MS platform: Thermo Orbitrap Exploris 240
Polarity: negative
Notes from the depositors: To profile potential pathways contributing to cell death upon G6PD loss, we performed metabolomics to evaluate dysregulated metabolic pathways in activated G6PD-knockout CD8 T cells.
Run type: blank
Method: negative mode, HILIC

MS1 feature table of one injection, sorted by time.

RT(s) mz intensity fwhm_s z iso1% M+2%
141 248.973 6.9e4 29 - - -
141 689.267 6.8e4 9 - - -
141 135.971 6.0e4 17 - - -
141 94.005 5.9e4 4 - - -
141 598.239 5.7e4 6 - - -
141 570.208 5.2e4 6 - - -
141 136.991 2.8e4 5 - - -
142 130.944 9.3e4 11 - - -
142 686.293 7.4e4 9 - - -
142 365.267 7.2e4 7 - - -
142 383.317 5.3e4 5 - - -
142 485.279 3.4e4 8 - - -
143 417.904 8.3e4 9 - - -
143 421.876 6.6e4 18 - - -
143 329.270 5.9e4 7 - - -
143 652.287 5.0e4 6 - - -
143 456.270 4.9e4 9 - - -
143 195.139 3.3e4 14 - - -
144 610.256 9.1e4 6 - - -
144 166.016 7.8e4 10 - - -
144 167.071 7.3e4 7 - - -
144 685.308 5.9e4 8 - - -
144 241.965 5.0e4 12 - - -
144 101.024 4.8e4 10 - - -
144 368.242 4.7e4 5 - - -
145 630.263 1.0e5 7 - - -
145 722.274 9.8e4 5 - - -
145 686.309 9.5e4 7 - - -
145 694.270 9.1e4 9 - - -
145 166.044 8.6e4 10 - - -
145 387.097 8.5e4 5 - - -
145 644.242 8.3e4 4 - - -
145 704.263 8.2e4 6 - - -
145 259.921 7.1e4 11 - - -
145 165.021 6.5e4 44 - - -
145 714.304 6.4e4 7 - - -
145 359.014 5.9e4 17 - - -
145 239.201 5.6e4 10 - - -
145 179.071 4.8e4 6 - - -
145 74.700 4.4e4 4 - - -
145 143.071 3.4e4 9 - - -
146 662.253 1.0e5 7 - - -
146 338.930 1.0e5 15 - - -
146 257.924 1.0e5 18 - - -
146 488.257 9.2e4 7 - - -
146 78.919 8.3e4 11 - - -
146 578.269 7.3e4 6 - - -
146 374.291 7.0e4 16 - - -
146 716.318 6.7e4 9 - - -
146 641.091 6.6e4 11 - - -
146 414.876 6.1e4 12 - - -
146 197.155 6.0e4 10 - - -
146 518.850 5.5e4 10 - - -
146 121.031 4.7e4 9 - - -
146 77.926 4.2e4 7 - - -
146 172.143 3.0e4 9 - - -
147 706.278 9.8e4 6 - - -
147 536.294 6.1e4 7 - - -
147 340.926 6.0e4 15 - - -
147 179.581 4.9e4 8 - - -
147 406.278 4.7e4 6 - - -
148 585.329 9.7e4 6 - - -
148 224.028 9.4e4 7 - - -
148 478.499 8.2e4 8 - - -
148 300.254 7.1e4 9 - - -
148 510.488 6.2e4 9 - - -
148 522.490 4.3e4 4 - - -
149 515.406 8.2e4 5 - - -
149 160.912 7.8e4 15 - - -
149 467.214 4.6e4 7 - - -
149 569.526 4.5e4 13 - - -
150 384.348 9.6e4 6 - - -
150 506.530 9.0e4 14 - - -
150 101.981 8.5e4 21 - - -
150 377.158 8.3e4 7 - - -
150 378.153 8.0e4 5 - - -
150 167.038 7.7e4 11 - - -
150 552.536 5.9e4 7 - - -
150 158.912 5.5e4 13 - - -
150 340.285 5.2e4 7 - - -
150 220.147 4.3e4 4 - - -
150 314.270 4.0e4 15 - - -
150 224.129 3.7e4 6 - - -
150 381.974 2.9e4 8 - - -
151 718.281 8.9e4 6 - - -
151 291.196 7.2e4 6 - - -
151 248.973 7.0e4 22 - - -
151 363.184 6.9e4 8 - - -
151 261.149 5.9e4 6 - - -
151 266.103 3.9e4 4 - - -
151 211.170 2.7e4 7 - - -
151 356.941 2.6e4 9 - - -
152 491.184 7.4e4 7 - - -
152 286.129 6.4e4 5 - - -
152 230.155 4.7e4 5 - - -
152 310.311 4.5e4 5 - - -
152 124.984 4.3e4 14 - - -
152 303.997 3.8e4 10 - - -
152 399.322 3.7e4 6 - - -
152 257.935 3.6e4 9 - - -
